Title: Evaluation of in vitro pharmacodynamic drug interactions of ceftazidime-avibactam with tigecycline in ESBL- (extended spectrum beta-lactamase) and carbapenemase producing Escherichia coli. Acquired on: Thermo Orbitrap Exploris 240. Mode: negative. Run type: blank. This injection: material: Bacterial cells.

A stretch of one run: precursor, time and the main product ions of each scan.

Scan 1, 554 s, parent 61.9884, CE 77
|mz|Abundance|
|:-:|:-:|
|45.994|7|
|61.988|100|

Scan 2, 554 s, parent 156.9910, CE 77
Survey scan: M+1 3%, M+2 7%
|mz|Abundance|
|:-:|:-:|
|59.014|100|
|70.966|4|
|126.976|4|

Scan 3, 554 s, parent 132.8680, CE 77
|mz|Abundance|
|:-:|:-:|
|132.868|100|
|132.900|18|

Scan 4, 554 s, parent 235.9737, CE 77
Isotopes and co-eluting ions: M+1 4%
|mz|Abundance|
|:-:|:-:|
|59.014|100|
|62.271|13|
|85.565|11|
|101.633|13|
|117.685|15|
|155.303|14|

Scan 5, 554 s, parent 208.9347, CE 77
|mz|Abundance|
|:-:|:-:|
|77.038|100|
|77.079|84|
|108.024|88|
|139.784|82|
|181.690|90|

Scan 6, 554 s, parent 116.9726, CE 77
|mz|Abundance|
|:-:|:-:|
|48.998|10|
|73.030|14|
|99.926|100|

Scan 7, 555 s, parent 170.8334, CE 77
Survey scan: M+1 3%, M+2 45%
|mz|Abundance|
|:-:|:-:|
|54.005|17|
|84.826|20|
|155.385|16|
|170.834|100|

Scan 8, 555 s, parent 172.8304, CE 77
|mz|Abundance|
|:-:|:-:|
|47.224|19|
|63.881|16|
|154.948|100|
|172.831|60|

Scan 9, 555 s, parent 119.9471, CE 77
|mz|Abundance|
|:-:|:-:|
|45.994|9|
|61.988|100|
|89.992|7|
|92.090|7|

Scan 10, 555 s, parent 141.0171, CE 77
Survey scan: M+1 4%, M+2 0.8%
|mz|Abundance|
|:-:|:-:|
|59.014|100|

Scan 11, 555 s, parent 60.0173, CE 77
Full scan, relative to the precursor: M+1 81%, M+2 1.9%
|mz|Abundance|
|:-:|:-:|
|60.017|100|

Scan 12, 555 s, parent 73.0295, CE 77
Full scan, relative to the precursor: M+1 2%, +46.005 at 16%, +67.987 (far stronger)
|mz|Abundance|
|:-:|:-:|
|55.609|5|
|73.030|100|

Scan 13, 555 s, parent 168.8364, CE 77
|mz|Abundance|
|:-:|:-:|
|51.640|35|
|56.686|33|
|58.173|35|
|70.120|34|
|137.572|36|
|165.025|35|
|168.837|100|

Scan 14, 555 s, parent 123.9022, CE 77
|mz|Abundance|
|:-:|:-:|
|63.622|8|
|123.902|100|

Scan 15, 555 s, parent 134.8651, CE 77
|mz|Abundance|
|:-:|:-:|
|55.365|4|
|83.455|5|
|99.926|45|
|134.866|100|

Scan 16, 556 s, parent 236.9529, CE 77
|mz|Abundance|
|:-:|:-:|
|59.014|32|
|99.926|40|
|116.929|100|
|151.002|28|

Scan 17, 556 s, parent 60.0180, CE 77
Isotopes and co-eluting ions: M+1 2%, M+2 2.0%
|mz|Abundance|
|:-:|:-:|
|60.017|100|

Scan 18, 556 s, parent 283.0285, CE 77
|mz|Abundance|
|:-:|:-:|
|56.040|39|
|59.014|100|

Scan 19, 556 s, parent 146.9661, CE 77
|mz|Abundance|
|:-:|:-:|
|45.994|3|
|61.988|100|

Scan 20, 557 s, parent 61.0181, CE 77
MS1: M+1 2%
|mz|Abundance|
|:-:|:-:|
|50.989|1|
|61.018|100|

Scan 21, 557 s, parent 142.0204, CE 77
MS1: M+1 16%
|mz|Abundance|
|:-:|:-:|
|59.014|100|
|60.017|98|

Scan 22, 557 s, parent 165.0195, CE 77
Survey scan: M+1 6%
|mz|Abundance|
|:-:|:-:|
|40.299|57|
|48.618|51|
|52.246|60|
|66.847|55|
|77.580|60|
|89.258|60|
|121.030|100|
|128.278|51|
|134.800|49|

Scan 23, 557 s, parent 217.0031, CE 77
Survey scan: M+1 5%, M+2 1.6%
|mz|Abundance|
|:-:|:-:|
|59.014|100|
|174.992|32|
|217.003|9|

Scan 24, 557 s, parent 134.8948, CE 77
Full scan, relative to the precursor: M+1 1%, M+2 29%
|mz|Abundance|
|:-:|:-:|
|80.974|2|
|99.926|14|
|119.132|1|
|134.895|100|

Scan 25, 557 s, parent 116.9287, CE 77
|mz|Abundance|
|:-:|:-:|
|59.014|7|
|69.078|4|
|71.051|5|
|73.030|5|
|99.926|32|
|116.929|100|

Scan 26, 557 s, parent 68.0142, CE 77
|mz|Abundance|
|:-:|:-:|
|50.004|61|
|68.014|100|

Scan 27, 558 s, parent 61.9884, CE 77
|mz|Abundance|
|:-:|:-:|
|45.993|6|
|61.988|100|

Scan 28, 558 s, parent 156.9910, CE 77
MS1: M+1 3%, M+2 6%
|mz|Abundance|
|:-:|:-:|
|50.734|4|
|59.014|100|
|122.645|5|

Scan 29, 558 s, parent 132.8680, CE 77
|mz|Abundance|
|:-:|:-:|
|43.021|4|
|51.962|4|
|84.902|4|
|85.022|4|
|88.911|4|
|132.868|100|

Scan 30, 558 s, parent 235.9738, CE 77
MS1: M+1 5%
|mz|Abundance|
|:-:|:-:|
|50.775|18|
|53.161|16|
|55.514|20|
|59.014|100|
|70.379|18|
|72.491|16|
|73.027|18|
|83.534|16|
|105.736|19|
|118.579|19|
